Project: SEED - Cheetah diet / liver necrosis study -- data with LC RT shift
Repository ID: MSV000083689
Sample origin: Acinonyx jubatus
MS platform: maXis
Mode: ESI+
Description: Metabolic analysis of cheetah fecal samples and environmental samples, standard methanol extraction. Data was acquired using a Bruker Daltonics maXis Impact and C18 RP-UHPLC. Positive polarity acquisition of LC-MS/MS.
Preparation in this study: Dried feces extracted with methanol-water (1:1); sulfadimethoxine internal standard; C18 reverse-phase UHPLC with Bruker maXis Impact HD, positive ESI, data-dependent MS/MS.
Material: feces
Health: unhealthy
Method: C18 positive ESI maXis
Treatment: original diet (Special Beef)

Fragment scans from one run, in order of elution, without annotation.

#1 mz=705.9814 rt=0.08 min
# m/e	Abundance [%]
705.9810	24
685.9849	8
646.0237	5
645.0122	16
644.0088	100
602.0266	28
582.0126	5
84.9601	4

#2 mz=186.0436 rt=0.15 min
# m/e	Abundance [%]
138.9914	4
126.9667	12
116.9718	7
114.9640	5
102.9702	20
84.9599	100

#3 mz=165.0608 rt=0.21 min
# m/e	Abundance [%]
117.0391	15
112.9651	4
102.9708	7
99.0287	14
95.0575	4
86.9933	15
84.9597	100
83.0345	9
68.9827	15

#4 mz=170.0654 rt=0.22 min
# m/e	Abundance [%]
146.0307	17
135.0513	11
128.0194	27
123.0145	24
119.0374	6
118.0357	11
117.0390	19
110.0088	31
109.0775	6
106.9983	6
105.0035	70
102.9692	5
101.0257	6
100.0249	13
99.0280	13
97.9912	4
96.9883	16
96.0696	13
95.0601	5
88.9891	15
87.9947	12
86.9924	100
84.9590	55
83.0334	5
82.0136	11
70.9801	10
69.9819	12
68.9819	97

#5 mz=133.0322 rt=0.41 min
# m/e	Abundance [%]
119.0349	100
107.0468	7
94.0407	8
92.0239	19
86.0954	11
65.0411	6

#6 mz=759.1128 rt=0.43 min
# m/e	Abundance [%]
623.0316	16
622.0293	100
138.0907	13
136.0620	4
122.0676	4
121.0648	36

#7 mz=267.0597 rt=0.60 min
# m/e	Abundance [%]
201.0166	8
198.9844	7
194.9986	5
183.0067	9
176.9878	8
164.9990	6
158.9810	11
138.0468	4
137.0458	100
136.0623	34
122.0717	7
121.0644	24
110.9765	10
98.9761	5
97.9686	5
84.9591	4

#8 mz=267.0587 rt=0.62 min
# m/e	Abundance [%]
235.0042	4
216.9900	6
212.9595	4
201.0191	4
198.9807	8
183.0079	5
176.9881	4
137.0457	100
136.0624	26
128.9843	5
122.0701	13
121.0632	4
110.9753	7
84.9582	6

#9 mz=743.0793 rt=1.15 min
# m/e	Abundance [%]
646.0141	5
645.0096	18
644.0092	100
622.0297	6
210.0521	12
122.0543	10

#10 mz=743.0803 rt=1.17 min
# m/e	Abundance [%]
645.0125	15
644.0085	100
578.1567	3
210.0484	10
122.0574	13

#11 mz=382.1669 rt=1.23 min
# m/e	Abundance [%]
283.0953	15
255.1001	3
220.0488	19
203.0410	6
202.0389	100
185.0317	10
184.0283	76
174.0432	5
156.0339	9
138.0247	8
84.9598	8

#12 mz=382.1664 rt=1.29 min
# m/e	Abundance [%]
301.1078	6
284.1039	3
283.0952	19
220.0488	35
203.0428	5
202.0386	100
192.0559	3
185.0308	7
184.0274	86
174.0428	7
156.0338	8
138.0239	4
84.9592	7

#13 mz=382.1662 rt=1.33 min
# m/e	Abundance [%]
301.1086	4
283.0965	16
220.0489	35
203.0424	8
202.0392	98
192.0533	3
185.0323	6
184.0285	100
174.0430	7
156.0325	7
138.0221	4
84.9595	6

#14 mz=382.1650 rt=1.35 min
# m/e	Abundance [%]
301.1093	4
283.0956	13
255.1016	4
220.0500	37
203.0406	6
202.0388	100
185.0312	7
184.0280	89
174.0448	8
156.0335	14
138.0234	5
84.9584	8

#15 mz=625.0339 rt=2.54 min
# m/e	Abundance [%]
623.0320	17
622.0288	100
558.0168	3
540.0071	10
477.9891	4

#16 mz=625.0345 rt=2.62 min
# m/e	Abundance [%]
623.0318	17
622.0284	100
558.0178	4
540.0063	11
477.9895	4

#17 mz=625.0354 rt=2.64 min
# m/e	Abundance [%]
623.0317	17
622.0292	100
558.0167	4
540.0060	12
477.9899	5
393.9704	3

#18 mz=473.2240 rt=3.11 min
# m/e	Abundance [%]
327.1185	3
322.1399	7
294.1455	15
250.0930	4
241.0805	3
224.0744	11
223.0716	100
213.0876	3
196.0804	6
195.0769	58
166.0511	5
150.0772	6
136.0622	6
116.0714	8

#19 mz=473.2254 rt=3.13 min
# m/e	Abundance [%]
345.1302	7
327.1217	4
322.1398	10
294.1438	10
251.0893	4
250.0938	19
232.1459	5
232.0837	3
224.0753	15
223.0718	100
213.0849	4
196.0814	4
195.0768	71
178.0717	4
177.0589	7
161.0719	4
145.0294	5
136.0623	7
116.0704	23
70.0654	4

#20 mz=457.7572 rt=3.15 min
# m/e	Abundance [%]
322.1406	8
294.1458	10
232.1430	4
224.0728	14
223.0718	100
213.0887	4
196.0800	8
195.0767	76
185.0908	3
161.0706	3
129.1015	5
116.0708	14

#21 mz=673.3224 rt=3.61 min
# m/e	Abundance [%]
664.8136	4
664.3118	6
608.2968	5
599.2703	4
554.2639	6
538.2324	5
517.7363	5
517.2422	5
499.7172	6
427.1705	7
426.1753	4
399.1603	4
340.1609	5
299.1343	5
295.1661	28
251.1028	8
235.1053	5
230.1168	5
228.0973	4
224.1124	5
223.1077	19
216.0938	8
137.0789	12
136.0753	100
132.1022	16
129.1017	5
119.0479	5
86.0949	8

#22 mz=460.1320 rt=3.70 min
# m/e	Abundance [%]
405.0599	3
362.1880	3
299.1012	3
298.0965	14
243.1421	4
228.1325	3
217.0771	3
213.0578	4
211.0362	3
200.0367	4
196.1495	4
195.0482	4
178.0710	4
175.1183	3
167.0505	7
165.0515	4
163.0434	15
148.0706	4
146.0326	4
145.0311	28
143.1094	4
137.0619	12
136.0622	100
129.0377	3
116.0683	4
97.0206	6
86.0956	8
75.0251	4

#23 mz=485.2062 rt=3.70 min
# m/e	Abundance [%]
483.2700	5
482.2640	7
322.1361	13
320.0785	3
295.1490	5
294.1423	15
272.0846	3
232.1441	6
225.1658	3
225.0817	6
224.0744	11
223.0720	100
215.1388	4
213.0962	4
196.0801	11
195.0763	54
173.0903	5
159.0913	4
149.0698	5
133.0752	6
130.0870	4
129.1018	4
128.0715	6
120.0821	8
116.0695	16
110.0710	3
86.0955	7
70.0661	3

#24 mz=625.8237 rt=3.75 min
# m/e	Abundance [%]
624.0349	22
623.0317	100
622.0300	49
559.0223	4
558.0201	4
541.0100	8
540.0056	10
478.9869	3
477.9904	3
476.9989	3
475.9940	4

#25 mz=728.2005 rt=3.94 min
# m/e	Abundance [%]
728.1993	100
710.1977	7
561.1353	4
531.1264	3
477.1171	5
447.1069	5
380.0828	4
283.0949	4
271.0971	6
249.0385	5
246.0808	5
231.0293	5
223.0247	6
206.0845	11
204.0676	13
195.0316	7
193.0123	5
192.0696	6
176.0725	8
165.0194	4
163.0760	15
162.0651	4
160.0802	3
158.0621	4
137.0594	4
133.0313	8
131.0474	7
130.0481	4

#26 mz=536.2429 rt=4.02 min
# m/e	Abundance [%]
536.2424	77
411.1583	10
398.1452	7
397.1436	17
393.1494	4
349.1569	4
294.1167	13
262.1094	6
246.0809	9
239.1115	4
238.1091	40
236.0936	4
232.0596	4
209.1000	11
208.0975	100
207.0822	6
206.0818	42
204.0689	20
180.1024	11
175.0641	4
174.0582	52
166.0834	4
163.0957	4
162.0907	29
158.0675	4
156.0495	5
136.0766	6
133.0314	4

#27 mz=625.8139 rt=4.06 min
# m/e	Abundance [%]
624.0339	22
623.0310	100
622.0267	52
541.0100	10
540.0065	10
478.9909	4
477.9913	6
343.1665	4

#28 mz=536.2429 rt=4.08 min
# m/e	Abundance [%]
536.2411	77
412.1594	8
411.1560	17
398.1480	5
397.1421	39
393.1487	8
366.1752	5
294.1166	17
264.1208	6
238.1069	32
209.0995	11
208.0974	100
207.0833	8
206.0810	52
204.0691	11
192.1019	7
180.1021	15
178.0857	6
175.0595	5
174.0583	59
166.0882	6
163.0942	9
162.0908	26
136.0742	8
133.0321	7
129.1015	8
120.0811	7
103.0225	6

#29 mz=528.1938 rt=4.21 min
# m/e	Abundance [%]
523.1895	6
507.1760	9
506.1827	33
505.1783	100
489.1893	4
488.1740	5
487.1686	42
470.1553	3
469.1573	4
451.1359	4
427.1612	4
407.2150	5
389.1980	4
353.1804	4
214.9525	12
196.9439	7
159.0941	4
86.0957	4

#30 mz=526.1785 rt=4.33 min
# m/e	Abundance [%]
522.1794	5
521.1756	8
506.1656	4
505.1576	12
504.1635	22
503.1609	100
487.1497	5
486.2921	12
486.1577	8
485.1498	44
467.1352	7
433.2291	4
423.2064	6
405.1968	4
387.1843	8
369.1756	6
340.1748	5
270.1813	11
260.1966	8
242.1487	5
241.1302	4
228.1035	4
227.1034	10
196.9418	5
185.1304	4
157.1349	10
86.0987	11
84.0787	5
